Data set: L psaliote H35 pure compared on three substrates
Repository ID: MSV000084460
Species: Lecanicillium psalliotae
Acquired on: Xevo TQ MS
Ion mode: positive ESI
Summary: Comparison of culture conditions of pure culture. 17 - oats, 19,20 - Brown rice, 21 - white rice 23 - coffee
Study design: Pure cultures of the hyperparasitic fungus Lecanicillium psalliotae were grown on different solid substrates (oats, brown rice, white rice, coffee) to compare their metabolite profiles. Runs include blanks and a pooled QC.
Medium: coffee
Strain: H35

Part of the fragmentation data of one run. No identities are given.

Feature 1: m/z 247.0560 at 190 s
m/e: 172.0762, 190.0839, 200.0676, 204.0989, 205.0981, 207.0684, 216.0641, 218.0831, 218.1207, 221.0841, 228.0647, 228.0768, 228.0952, 229.0633, 229.0881, 230.0423, 230.0830, 230.1141, 231.0582, 231.0731, 231.0914, 247.0579
height: 25, 21, 30, 47, 17, 35, 19, 20, 20, 19, 100, 27, 19, 20, 37, 23, 57, 18, 41, 22, 27, 80

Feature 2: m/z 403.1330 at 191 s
m/e: 255.1044, 280.1141, 295.1052, 297.1284, 342.1380, 358.1601, 359.1123, 360.1506, 364.1197, 371.1518, 374.1392, 375.1452, 384.1513, 385.1483, 386.1276, 386.1550, 386.1789, 387.1365, 387.1656, 388.1270, 388.1485, 389.1692
height: 30, 34, 42, 36, 50, 31, 38, 53, 37, 32, 32, 48, 97, 76, 59, 100, 59, 68, 51, 44, 38, 39

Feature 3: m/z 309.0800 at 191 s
m/e: 167.0608, 248.1164, 249.1025, 250.1064, 252.1021, 263.1127, 265.0982, 266.1256, 267.1033, 268.0977, 281.1169, 282.1135, 291.1003, 291.1158, 292.1039, 293.0777, 293.1249, 294.0793, 294.0940, 294.1126, 294.1414, 295.1177
height: 27, 19, 100, 24, 25, 23, 34, 21, 43, 31, 19, 22, 19, 51, 35, 39, 46, 29, 33, 82, 28, 32

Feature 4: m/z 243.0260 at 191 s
m/e: 172.0757, 197.0665, 199.0789, 200.0707, 201.0557, 202.0807, 214.0658, 214.0877, 215.0701, 216.0746, 216.1034, 217.1001, 225.0661, 225.0953, 226.0503, 226.0862, 227.0686, 227.0891, 228.0601, 228.0700, 228.0982, 229.0719
height: 57, 44, 54, 60, 47, 47, 45, 80, 34, 34, 50, 41, 64, 47, 91, 75, 68, 44, 49, 100, 48, 44

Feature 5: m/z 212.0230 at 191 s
m/e: 141.0693, 156.0796, 167.0756, 169.0640, 172.0742, 173.0704, 183.0712, 184.0763, 185.0667, 186.0540, 186.0925, 187.0753, 187.0893, 195.0831, 196.0733, 197.0584, 197.0688, 197.0829, 198.0687, 198.0870, 199.0645, 210.0927
height: 21, 24, 27, 48, 36, 27, 55, 50, 38, 85, 100, 30, 29, 35, 47, 32, 21, 49, 44, 26, 37, 25

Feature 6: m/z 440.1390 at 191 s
m/e: 379.1292, 395.1253, 396.1887, 408.1463, 410.1535, 421.1429, 421.1806, 422.1035, 422.1275, 422.1603, 422.1968, 422.2357, 423.1401, 423.1612, 423.1889, 424.1316, 424.1591, 424.1960, 425.1294, 425.1703, 425.2005, 440.1380
height: 10, 12, 13, 15, 10, 16, 16, 11, 17, 34, 11, 10, 12, 16, 16, 16, 23, 12, 16, 24, 9, 100

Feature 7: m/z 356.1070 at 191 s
m/e: 296.0934, 296.1289, 297.1252, 298.1048, 299.1087, 310.1046, 312.1187, 313.1210, 326.1355, 337.1241, 337.1562, 338.1006, 338.1393, 338.1801, 339.1252, 339.1418, 340.0836, 340.1178, 340.1605, 341.1112, 341.1394, 356.1086
height: 10, 12, 11, 8, 7, 7, 9, 11, 8, 8, 10, 18, 28, 7, 7, 7, 12, 26, 13, 8, 8, 100

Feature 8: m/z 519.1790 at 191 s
m/e: 200.0940, 297.1235, 363.2011, 460.1447, 462.1243, 472.1827, 474.1794, 479.1505, 486.1929, 490.1971, 500.1758, 501.1379, 501.1718, 501.2004, 501.2305, 502.1273, 502.1701, 502.1951, 503.1318, 503.1813, 503.2223, 504.2041
height: 35, 27, 26, 28, 29, 27, 26, 29, 29, 27, 100, 27, 47, 48, 56, 26, 47, 42, 28, 60, 57, 70

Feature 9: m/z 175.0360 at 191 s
m/e: 96.9610, 117.0332, 120.0828, 128.0649, 129.0746, 130.0666, 144.0638, 145.0272, 146.0641, 146.0959, 147.0445, 147.0895, 148.0408, 148.0767, 149.0559, 149.0703, 159.0422, 160.0405, 160.0554, 160.0776, 161.0883, 162.0590
height: 27, 35, 42, 31, 42, 51, 33, 42, 27, 26, 54, 33, 25, 100, 35, 30, 28, 54, 34, 68, 55, 26

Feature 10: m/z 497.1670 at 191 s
m/e: 130.0693, 163.0411, 349.1060, 450.2598, 451.1945, 451.2726, 454.1586, 478.1448, 478.1842, 479.1185, 479.1445, 479.1823, 480.1422, 480.1764, 480.2155, 481.1333, 481.1608, 481.1968, 482.1264, 482.1623, 482.1971, 482.2242
height: 31, 30, 31, 75, 29, 28, 46, 35, 72, 28, 34, 100, 28, 61, 57, 29, 82, 46, 42, 53, 58, 28

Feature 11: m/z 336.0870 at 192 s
m/e: 163.0378, 253.0979, 256.0965, 279.0659, 280.0987, 293.0761, 293.1012, 293.1297, 294.1153, 308.0967, 308.1235, 309.1258, 311.1314, 317.1233, 318.1094, 318.1285, 320.1220, 321.0822, 321.0996, 321.1295, 322.1038, 336.0852
height: 19, 10, 16, 11, 13, 12, 12, 12, 22, 17, 13, 18, 10, 10, 14, 18, 43, 11, 14, 33, 25, 100

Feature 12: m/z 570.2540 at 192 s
m/e: 124.0381, 163.0412, 210.1492, 239.1815, 241.1976, 250.0752, 268.0771, 268.0893, 285.1899, 286.0935, 351.1272, 541.2009, 551.1847, 551.2318, 552.1846, 552.2313, 553.1829, 553.2224, 553.2684, 554.1807, 554.2141, 555.2258
height: 97, 27, 56, 34, 35, 27, 100, 45, 34, 89, 29, 27, 36, 47, 50, 51, 53, 50, 27, 27, 56, 33

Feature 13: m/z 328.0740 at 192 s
m/e: 268.1014, 270.0801, 283.1352, 284.1274, 285.0698, 285.1295, 286.1184, 286.1494, 309.1197, 310.1080, 310.1396, 310.1562, 310.1817, 311.1009, 311.1376, 311.1590, 312.1211, 312.1538, 313.1039, 313.1491, 313.1775, 314.1258
height: 52, 51, 44, 44, 36, 38, 53, 31, 41, 81, 64, 32, 36, 100, 51, 37, 94, 39, 67, 41, 34, 43

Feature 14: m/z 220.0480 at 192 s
m/e: 141.0094, 176.0824, 177.0553, 177.0721, 177.0919, 178.0932, 180.0824, 191.0692, 191.0891, 192.0503, 192.1021, 193.1042, 196.1134, 201.0509, 201.0836, 202.0461, 202.0859, 203.0842, 204.0674, 204.0973, 206.0857, 220.0512
height: 16, 11, 11, 14, 30, 11, 9, 9, 8, 11, 100, 21, 9, 16, 27, 16, 24, 12, 26, 10, 10, 56

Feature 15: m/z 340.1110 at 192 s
m/e: 268.0931, 281.1279, 282.1160, 294.1227, 298.1082, 299.1284, 311.1648, 312.1222, 321.1176, 322.1006, 322.1182, 322.1489, 323.0973, 323.1457, 324.0869, 324.1256, 324.1674, 325.1157, 325.1546, 326.1074, 326.1443, 340.1128
height: 5, 5, 5, 5, 6, 5, 5, 6, 11, 11, 8, 6, 9, 11, 11, 26, 5, 5, 7, 7, 5, 100

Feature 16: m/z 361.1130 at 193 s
m/e: 300.1243, 302.0936, 316.1287, 318.1372, 319.1020, 320.1364, 322.1155, 322.1448, 333.0960, 334.1517, 342.1404, 343.1061, 343.1679, 344.1014, 344.1416, 344.1677, 345.1083, 345.1391, 346.1024, 346.1265, 347.1037, 347.1402
height: 30, 22, 16, 16, 36, 16, 19, 17, 17, 19, 100, 23, 37, 23, 42, 23, 20, 61, 37, 38, 21, 21

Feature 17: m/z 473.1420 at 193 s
m/e: 189.0583, 340.1184, 427.1707, 428.1809, 430.1566, 430.1838, 432.1520, 442.1552, 454.1553, 454.1868, 454.2156, 455.1254, 455.1541, 455.1851, 456.1550, 456.1825, 457.1505, 457.1802, 457.1998, 458.1116, 458.1597, 458.1936
height: 25, 24, 26, 24, 26, 27, 32, 25, 34, 38, 25, 28, 58, 24, 100, 29, 46, 24, 38, 32, 60, 34

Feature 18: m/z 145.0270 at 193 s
m/e: 78.0325, 91.0535, 94.0716, 103.0502, 115.0572, 116.0627, 117.0540, 117.0683, 118.0547, 118.0644, 118.9483, 119.0489, 119.0687, 120.0443, 127.0567, 128.0443, 128.0553, 130.0709, 132.0850, 133.0518, 134.0580, 143.0694
height: 11, 64, 21, 35, 59, 12, 33, 100, 11, 39, 10, 20, 20, 13, 73, 14, 45, 11, 17, 28, 12, 68

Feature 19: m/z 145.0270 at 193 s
m/e: 75.0222, 79.0422, 80.0478, 101.0468, 115.0446, 115.0552, 116.0588, 117.0583, 117.0709, 118.0668, 119.0503, 120.0073, 121.0828, 127.0534, 127.0619, 128.0536, 128.0639, 129.0575, 131.0498, 131.0714, 132.0723, 133.0558
height: 16, 15, 22, 13, 14, 27, 67, 52, 62, 100, 53, 17, 30, 82, 45, 63, 15, 19, 32, 36, 20, 23

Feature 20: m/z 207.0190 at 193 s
m/e: 150.0639, 161.0594, 166.0661, 167.0757, 180.0843, 188.0706
height: 74, 100, 31, 36, 25, 29

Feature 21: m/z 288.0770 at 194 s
m/e: 227.0904, 228.1049, 229.0884, 230.0848, 242.0822, 243.1150, 243.1489, 244.1008, 244.1326, 245.1238, 246.0731, 246.0981, 263.1230, 269.0878, 270.0764, 270.1121, 271.1005, 271.1382, 272.0875, 272.1270, 273.0847, 273.1239
height: 33, 50, 34, 30, 39, 43, 30, 89, 29, 43, 29, 32, 35, 53, 100, 70, 32, 36, 48, 86, 31, 51

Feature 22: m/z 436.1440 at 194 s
m/e: 351.1203, 375.1987, 377.1693, 378.1604, 391.1218, 391.1667, 394.1301, 394.1573, 407.1610, 417.1545, 418.1271, 418.1547, 418.1848, 419.1600, 419.2281, 420.1439, 420.1736, 420.2192, 421.1258, 421.1584, 422.1627, 436.1417
height: 6, 5, 6, 6, 6, 7, 6, 6, 7, 22, 16, 11, 14, 20, 5, 12, 15, 6, 7, 14, 9, 100

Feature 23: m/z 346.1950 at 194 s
m/e: 285.1238, 286.1248, 286.1502, 293.1144, 300.1222, 304.0966, 305.0934, 305.1447, 318.1545, 321.1159, 327.1339, 328.1181, 328.1493, 328.1708, 329.1174, 329.1485, 330.1284, 331.1021, 331.1289, 331.1601, 332.1319, 346.1906
height: 17, 17, 16, 19, 20, 21, 20, 19, 19, 22, 25, 49, 23, 16, 25, 31, 47, 29, 28, 19, 49, 100

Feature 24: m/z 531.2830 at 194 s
m/e: 386.2303, 387.2384, 396.2173, 402.1801, 414.2173, 414.2363, 415.2279, 486.2077, 487.1824, 500.1863, 512.2371, 513.1110, 513.1534, 513.1839, 513.2167, 513.2513, 514.1923, 514.2365, 515.1824, 515.2238, 516.2080, 516.2495
height: 100, 22, 39, 15, 36, 20, 24, 22, 16, 15, 15, 16, 25, 27, 19, 15, 63, 25, 34, 23, 40, 16

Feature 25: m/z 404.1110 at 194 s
m/e: 294.1246, 326.1337, 344.1176, 359.1414, 360.1429, 361.1511, 363.1432, 385.1444, 386.1115, 386.1526, 386.2236, 387.1318, 387.1682, 387.1887, 388.1021, 388.1387, 388.1598, 388.1850, 389.1064, 389.1431, 389.1683, 404.1153
height: 14, 13, 12, 13, 14, 14, 15, 15, 22, 34, 11, 14, 13, 17, 17, 18, 21, 16, 24, 22, 18, 100

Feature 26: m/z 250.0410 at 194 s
m/e: 197.0933, 206.0829, 207.0825, 209.1063, 210.0927, 211.0977, 212.0691, 221.0606, 222.1105, 223.0788, 223.0960, 224.0649, 224.1062, 225.0920, 226.0823, 231.0878, 231.1165, 232.0985, 233.0604, 234.0948, 235.0716, 235.0908
height: 45, 43, 49, 54, 51, 50, 39, 44, 64, 49, 61, 47, 58, 100, 73, 41, 44, 55, 39, 42, 47, 71

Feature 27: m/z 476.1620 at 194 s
m/e: 188.0703, 416.1491, 416.2369, 429.1793, 430.1834, 432.1801, 434.1811, 457.1256, 457.1670, 457.1913, 458.1222, 458.1805, 458.2415, 459.1677, 459.1927, 460.1339, 460.1759, 460.2105, 461.1635, 461.1898, 462.1527, 476.1658
height: 8, 12, 11, 8, 9, 7, 11, 13, 9, 10, 12, 18, 9, 12, 10, 15, 26, 13, 11, 7, 10, 100

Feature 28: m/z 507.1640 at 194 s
m/e: 151.0705, 350.1084, 450.1442, 450.2016, 462.1501, 462.2063, 463.1819, 474.1270, 474.1663, 488.1386, 488.1736, 489.1636, 489.2004, 490.1250, 490.1501, 490.1901, 490.2197, 491.1646, 491.2071, 492.1473, 492.1751, 492.2142
height: 22, 32, 22, 24, 29, 21, 23, 20, 26, 49, 85, 30, 66, 26, 22, 57, 54, 100, 23, 42, 55, 50

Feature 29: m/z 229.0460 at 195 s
m/e: 183.0843, 185.0718, 186.0579, 187.0796, 188.0633, 189.0578, 200.0733, 201.0538, 201.1041, 202.0737, 202.1163, 210.0559, 211.0851, 212.0348, 212.0696, 213.0572, 213.0778, 213.1079, 214.0626, 214.0856, 215.0724, 229.0448
height: 23, 40, 24, 73, 43, 44, 44, 35, 45, 30, 34, 33, 43, 29, 53, 44, 41, 25, 34, 34, 33, 100

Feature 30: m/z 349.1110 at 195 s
m/e: 216.1027, 226.0901, 278.1132, 290.0883, 290.1139, 292.1440, 305.1159, 306.1190, 307.1056, 308.0916, 308.1307, 310.1045, 320.1369, 322.1037, 330.1343, 332.1013, 332.1417, 333.1238, 334.1060, 334.1370, 335.1429, 349.1130
height: 10, 10, 9, 11, 8, 9, 12, 13, 12, 12, 11, 9, 11, 14, 12, 11, 20, 13, 16, 21, 8, 100

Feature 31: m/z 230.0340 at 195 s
m/e: 159.0676, 160.0747, 176.0648, 185.0708, 186.0922, 187.0772, 188.0649, 188.1041, 189.0775, 190.0603, 191.0695, 201.0939, 202.0941, 203.0852, 204.1027, 211.0455, 212.0724, 213.0558, 214.0503, 214.0755, 214.0924, 215.0788
height: 28, 53, 32, 78, 55, 100, 39, 34, 37, 39, 29, 41, 37, 40, 47, 32, 48, 35, 44, 48, 42, 97

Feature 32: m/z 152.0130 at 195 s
m/e: 72.9363, 101.0389, 113.9624, 114.0461, 127.0545, 128.0473, 136.0458, 152.0154
height: 43, 36, 38, 100, 53, 75, 35, 58

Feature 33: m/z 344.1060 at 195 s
m/e: 202.1234, 298.1049, 298.1430, 299.1334, 300.1220, 311.1078, 315.1174, 316.0809, 319.1167, 325.1145, 325.1616, 326.1047, 326.1412, 327.1301, 328.1138, 328.1364, 328.1593, 329.1094, 329.1430, 329.1609, 330.1191, 344.1040
height: 13, 14, 14, 16, 16, 13, 15, 15, 14, 13, 19, 23, 46, 18, 23, 38, 16, 16, 14, 14, 15, 100

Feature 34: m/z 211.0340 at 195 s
m/e: 152.0646, 154.0664, 155.0816, 156.0788, 168.0593, 168.0787, 169.0735, 170.0571, 171.0781, 182.1008, 183.0862, 184.0755, 185.0785, 185.1107, 186.0919, 193.0814, 194.0917, 195.0900, 196.0720, 198.0759, 199.0590, 211.0344
height: 45, 41, 37, 30, 36, 42, 46, 32, 40, 40, 69, 100, 49, 38, 96, 35, 34, 33, 39, 36, 45, 42

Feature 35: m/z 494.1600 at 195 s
m/e: 147.0437, 177.0511, 281.0688, 435.1480, 452.1783, 462.1649, 475.1635, 475.1956, 475.2530, 476.1323, 476.1723, 476.1976, 476.2223, 477.1523, 477.1746, 477.2054, 478.1461, 478.1894, 478.2193, 479.1289, 479.1885, 479.2150
height: 40, 41, 26, 38, 28, 41, 26, 47, 29, 43, 57, 43, 29, 46, 31, 44, 63, 100, 26, 29, 32, 30

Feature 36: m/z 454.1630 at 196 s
m/e: 392.1513, 393.1436, 410.1580, 411.1531, 412.1421, 422.1601, 435.1914, 436.1210, 436.1430, 436.1838, 436.2203, 437.1076, 437.1393, 437.1695, 437.2035, 438.1501, 438.2041, 439.1273, 439.1580, 439.1870, 440.1696
height: 30, 22, 31, 30, 24, 27, 29, 23, 83, 63, 34, 28, 33, 67, 42, 100, 50, 50, 48, 65, 40

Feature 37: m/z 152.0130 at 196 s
m/e: 114.0444, 126.0474, 127.0561, 150.0509, 152.0153
height: 100, 58, 60, 60, 57

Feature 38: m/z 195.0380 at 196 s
m/e: 110.0708, 138.0662, 139.0703, 168.0811
height: 10, 100, 7, 4

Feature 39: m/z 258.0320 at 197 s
m/e: 188.0706, 189.0623, 189.0772, 199.0805, 199.0970, 214.0834, 215.0700, 216.0666, 216.1053, 218.0820, 229.0770, 229.0976, 230.0834, 230.1208, 231.0718, 240.0673, 240.1049, 241.0536, 241.0700, 242.0435, 242.0829, 242.1165
height: 27, 18, 32, 26, 19, 39, 39, 53, 23, 39, 22, 24, 28, 26, 20, 100, 40, 18, 40, 31, 42, 22

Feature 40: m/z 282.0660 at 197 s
m/e: 236.1036, 238.0891, 238.1197, 239.0731, 239.1093, 240.0982, 254.0815, 254.1228, 255.1185, 256.0936, 264.0999, 265.0874, 265.1027, 266.0771, 266.0930, 266.1157, 267.0681, 267.0863, 267.1122, 267.1472, 268.0572, 269.0667
height: 56, 71, 66, 77, 67, 61, 77, 56, 73, 91, 60, 69, 58, 55, 54, 58, 57, 85, 68, 77, 100, 76

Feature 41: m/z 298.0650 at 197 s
m/e: 216.9569, 240.1026, 241.0850, 253.1020, 254.0814, 254.1226, 255.0843, 256.0901, 256.1067, 258.1126, 270.1091, 279.0656, 280.0995, 281.0768, 281.1250, 282.0695, 282.1120, 283.0853, 283.1045, 283.1410, 284.0910, 284.1262
height: 58, 22, 21, 27, 21, 21, 30, 22, 26, 26, 36, 25, 68, 27, 23, 27, 100, 24, 28, 36, 32, 33

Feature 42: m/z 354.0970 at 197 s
m/e: 204.1031, 296.0938, 296.1257, 297.0882, 309.1236, 310.1148, 310.1426, 311.1038, 311.1385, 312.1213, 326.1335, 336.1179, 336.1562, 337.1024, 337.1209, 337.1495, 338.1059, 338.1404, 338.1579, 339.1198, 339.1475, 339.1737
height: 28, 43, 26, 26, 40, 49, 31, 27, 32, 38, 34, 100, 45, 24, 74, 52, 53, 38, 26, 38, 26, 29

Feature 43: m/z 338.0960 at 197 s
m/e: 216.1014, 277.0893, 279.1059, 280.0926, 281.1267, 294.1180, 296.0924, 296.1304, 297.1273, 308.0870, 309.0818, 310.1052, 312.1226, 320.0978, 320.1197, 320.1412, 321.1151, 322.1064, 322.1409, 323.1001, 323.1384, 324.0838
height: 21, 25, 29, 21, 23, 34, 45, 25, 28, 23, 19, 36, 33, 26, 38, 28, 20, 100, 55, 67, 72, 42

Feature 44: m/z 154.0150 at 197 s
m/e: 72.9392, 89.0381, 114.0494, 115.0575, 127.0563, 128.0569, 128.0676, 129.0526, 130.0669, 131.0459, 141.0571, 152.0600
height: 26, 50, 24, 62, 100, 61, 39, 51, 29, 28, 66, 45

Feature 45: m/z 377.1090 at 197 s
m/e: 294.1101, 318.1204, 320.1216, 332.1351, 333.1230, 334.1560, 336.0986, 336.1303, 358.1253, 358.1580, 359.1099, 359.1326, 360.0924, 360.1191, 360.1454, 361.1145, 361.1393, 362.1067, 362.1470, 363.1246, 363.1486, 377.1063
height: 14, 12, 10, 11, 13, 16, 11, 12, 22, 14, 16, 11, 10, 22, 12, 14, 22, 25, 31, 12, 14, 100

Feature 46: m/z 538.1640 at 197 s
m/e: 376.1706, 402.1618, 460.1290, 479.1749, 493.2004, 496.1421, 496.1779, 519.1783, 519.2159, 519.2577, 520.1872, 520.2327, 521.1492, 521.1813, 521.2103, 522.1205, 522.1484, 522.1803, 522.2267, 522.3090, 523.1308, 523.1698
height: 35, 35, 43, 37, 50, 36, 46, 53, 57, 36, 90, 82, 49, 80, 58, 35, 62, 100, 42, 39, 37, 47

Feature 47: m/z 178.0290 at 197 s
m/e: 96.9615, 98.9617, 111.0818, 121.0582, 133.0536, 137.0393, 137.9857, 138.0479, 139.0540, 140.0505, 140.1690, 147.0642, 152.0595, 152.0898, 154.0658, 161.0337, 162.0186, 162.0607, 162.0908, 165.0684, 166.0799, 178.0321
height: 3, 6, 1, 2, 1, 1, 2, 3, 3, 27, 1, 2, 2, 4, 3, 2, 1, 2, 16, 3, 2, 100

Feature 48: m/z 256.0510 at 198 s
m/e: 185.0823, 187.0767, 188.0743, 199.0816, 210.0889, 213.0769, 214.0868, 215.0687, 215.0875, 216.1060, 227.0919, 228.0659, 228.1053, 229.0979, 230.0782, 230.1273, 238.0851, 239.0733, 240.0653, 240.0956, 241.0847, 242.0597
height: 51, 38, 35, 53, 47, 35, 98, 40, 38, 49, 53, 45, 48, 42, 42, 35, 89, 60, 100, 67, 75, 60

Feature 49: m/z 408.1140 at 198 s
m/e: 262.1919, 280.1306, 290.1866, 291.1886, 348.1193, 363.1668, 365.1539, 366.1716, 367.1139, 376.1213, 389.1182, 389.1544, 390.1159, 390.1344, 390.1714, 391.1263, 391.1503, 392.1142, 392.1481, 392.1878, 393.1464, 394.1349
height: 30, 16, 100, 26, 18, 18, 25, 16, 18, 16, 27, 30, 21, 49, 25, 23, 45, 28, 40, 18, 39, 19

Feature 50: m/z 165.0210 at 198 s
m/e: 126.0442, 127.0534, 139.0529, 140.0502, 140.0647, 141.0704, 145.0668, 163.0576
height: 30, 88, 71, 89, 41, 100, 59, 46

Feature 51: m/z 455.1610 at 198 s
m/e: 341.1156, 395.1576, 396.1478, 409.1654, 412.1757, 422.1740, 426.1596, 430.1454, 436.1461, 436.1765, 437.1248, 437.1569, 437.1777, 437.2095, 438.1367, 438.1649, 438.2102, 439.1374, 439.1599, 439.1874, 440.1467, 440.1753
height: 34, 31, 48, 33, 40, 32, 27, 27, 36, 60, 46, 41, 37, 26, 100, 51, 61, 38, 56, 36, 60, 44

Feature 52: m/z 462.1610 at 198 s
m/e: 257.0921, 272.1728, 416.2780, 417.2819, 418.1772, 419.1302, 419.1658, 443.1294, 443.1878, 444.1415, 444.1730, 444.2264, 445.1376, 445.1756, 445.2098, 446.1366, 446.1654, 446.2174, 447.1364, 447.1682, 447.1956, 462.1602
height: 4, 5, 32, 7, 5, 5, 5, 4, 6, 12, 16, 4, 8, 9, 5, 9, 8, 4, 8, 10, 5, 100

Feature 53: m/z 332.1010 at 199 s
m/e: 216.1023, 258.1140, 271.1129, 272.0975, 272.1265, 288.1256, 290.1075, 291.1053, 293.0792, 304.1042, 305.1332, 313.1154, 314.0801, 314.1053, 314.1379, 315.1242, 316.0904, 316.1142, 316.1424, 316.1667, 317.0812, 317.1104
height: 67, 24, 30, 37, 36, 29, 28, 24, 25, 24, 24, 40, 27, 73, 100, 67, 32, 46, 36, 27, 28, 36

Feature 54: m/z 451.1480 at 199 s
m/e: 293.1823, 339.1873, 392.1459, 405.1489, 407.1900, 408.2088, 422.1594, 432.1266, 432.1688, 433.1327, 433.1795, 434.1146, 434.1323, 434.1641, 434.2077, 435.1150, 435.1394, 435.1635, 435.1930, 436.1450, 436.1920, 436.2108
height: 26, 24, 23, 22, 22, 31, 20, 37, 68, 36, 59, 20, 23, 100, 36, 26, 32, 52, 31, 32, 31, 20

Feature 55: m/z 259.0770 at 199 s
m/e: 181.0753, 199.0930, 202.0888, 212.0703, 214.0864, 215.1137, 216.0983, 230.0850, 230.1190, 231.1134, 232.0898, 240.0671, 241.0589, 241.0939, 242.0812, 243.0834, 244.1029, 245.0969, 259.0740
height: 68, 24, 28, 31, 63, 31, 27, 43, 30, 34, 25, 25, 43, 23, 100, 31, 40, 30, 82

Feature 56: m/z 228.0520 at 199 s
m/e: 183.0779, 184.0738, 185.0675, 187.0701, 187.0895, 188.0691, 189.0641, 199.0737, 200.0684, 200.1043, 201.1073, 202.0901, 202.1249, 203.1269, 204.1010, 211.0692, 212.0352, 212.0722, 213.0786, 213.0982, 214.0463, 214.0914
height: 43, 43, 38, 44, 44, 65, 34, 89, 100, 81, 52, 74, 34, 31, 39, 43, 31, 56, 87, 49, 41, 66

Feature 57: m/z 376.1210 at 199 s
m/e: 218.1270, 283.0848, 330.1444, 332.1310, 333.1649, 334.1225, 335.1156, 357.1577, 358.1115, 358.1479, 358.2361, 359.1263, 359.2414, 360.1277, 360.1615, 361.1223, 361.1470, 361.1721, 362.1465, 376.1173
height: 8, 9, 10, 12, 8, 11, 9, 12, 16, 19, 21, 9, 8, 25, 17, 11, 8, 8, 16, 100

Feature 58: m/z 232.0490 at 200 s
m/e: 187.0804, 188.0685, 188.0879, 189.0699, 189.0911, 190.0858, 192.0910, 195.0841, 203.0658, 203.1187, 204.1028, 206.0865, 207.0702, 213.0622, 213.1023, 214.0717, 214.0882, 215.0840, 216.0680, 216.0980, 218.0666, 219.0815
height: 22, 24, 21, 35, 18, 32, 19, 29, 20, 19, 100, 25, 20, 34, 23, 20, 31, 24, 30, 52, 26, 21

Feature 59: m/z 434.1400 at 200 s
m/e: 278.1369, 297.1544, 374.1406, 390.1566, 391.2088, 415.1574, 415.1882, 416.1078, 416.1448, 416.1752, 416.2373, 417.1415, 417.1826, 417.2404, 418.1290, 418.1540, 418.2005, 419.1005, 419.1313, 419.1584, 419.1872, 420.1530
height: 55, 41, 51, 59, 47, 41, 48, 48, 93, 60, 77, 74, 100, 44, 77, 85, 76, 40, 50, 57, 72, 41

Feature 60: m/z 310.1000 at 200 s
m/e: 202.0866, 240.1019, 253.1024, 266.0776, 267.0595, 268.0963, 281.0818, 282.1151, 283.0966, 284.1277, 291.1068, 292.0990, 292.1336, 293.0799, 294.0772, 294.1083, 294.1281, 295.1086, 295.1421, 296.0883, 296.1255, 310.1043
height: 4, 3, 3, 5, 3, 3, 4, 7, 4, 4, 4, 5, 6, 3, 5, 5, 4, 10, 3, 6, 7, 100
